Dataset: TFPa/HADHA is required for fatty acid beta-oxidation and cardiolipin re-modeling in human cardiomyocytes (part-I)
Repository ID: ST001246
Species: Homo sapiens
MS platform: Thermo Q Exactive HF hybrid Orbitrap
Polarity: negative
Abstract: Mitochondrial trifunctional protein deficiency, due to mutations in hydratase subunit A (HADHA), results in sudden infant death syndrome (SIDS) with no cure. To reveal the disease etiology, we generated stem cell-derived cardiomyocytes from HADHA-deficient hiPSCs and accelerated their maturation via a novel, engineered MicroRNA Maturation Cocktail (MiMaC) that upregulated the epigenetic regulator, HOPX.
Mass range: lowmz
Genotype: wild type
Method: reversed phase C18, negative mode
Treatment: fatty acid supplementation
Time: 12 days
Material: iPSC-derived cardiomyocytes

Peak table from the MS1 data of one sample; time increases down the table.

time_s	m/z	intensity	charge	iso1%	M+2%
49	100.9325	9.0e5	-	-	-
49	143.9904	2.5e5	-	-	-
49	354.2651	1.1e5	-	-	-
51	325.1843	6.2e5	1	22	-
52	212.0933	2.2e5	-	-	-
52	430.3175	1.2e5	-	-	-
52	118.9683	1.2e5	-	-	-
53	212.1345	4.4e5	-	-	-
53	132.0192	5.4e5	-	-	-
53	211.2272	1.8e5	-	-	-
53	212.9270	1.7e5	-	-	-
54	106.0398	5.7e5	-	-	-
55	118.0399	5.0e5	-	-	-
55	119.9458	4.3e5	-	-	-
55	356.2809	2.6e5	-	-	-
55	212.0201	6.5e5	-	-	-
55	211.2304	1.6e5	-	-	-
55	212.1283	5.4e5	-	-	-
55	546.1906	1.3e5	-	-	-
56	199.1698	8.6e5	1	16	-
56	569.2315	4.8e5	1	40	-
56	208.3537	1.2e5	-	-	-
56	215.8958	1.2e5	-	-	-
57	253.2172	5.1e5	1	18	-
57	545.1871	4.1e5	-	-	-
57	572.2058	3.6e5	-	-	-
57	555.2159	2.3e5	-	-	-
57	212.0934	1.9e5	-	-	-
57	547.1843	1.4e5	1	25	-
58	456.3344	2.2e5	1	33	-
59	212.1343	4.5e5	-	-	-
59	122.0348	2.6e5	-	-	-
59	353.2126	3.2e5	-	-	-
59	339.1999	8.2e5	-	-	-
59	480.3812	2.3e5	1	24	-
59	466.3650	1.9e5	1	18	-
59	117.0446	1.4e5	-	-	-
59	203.0569	1.1e5	-	-	-
60	233.1545	3.6e5	1	19	-
60	483.3554	1.6e5	-	-	-
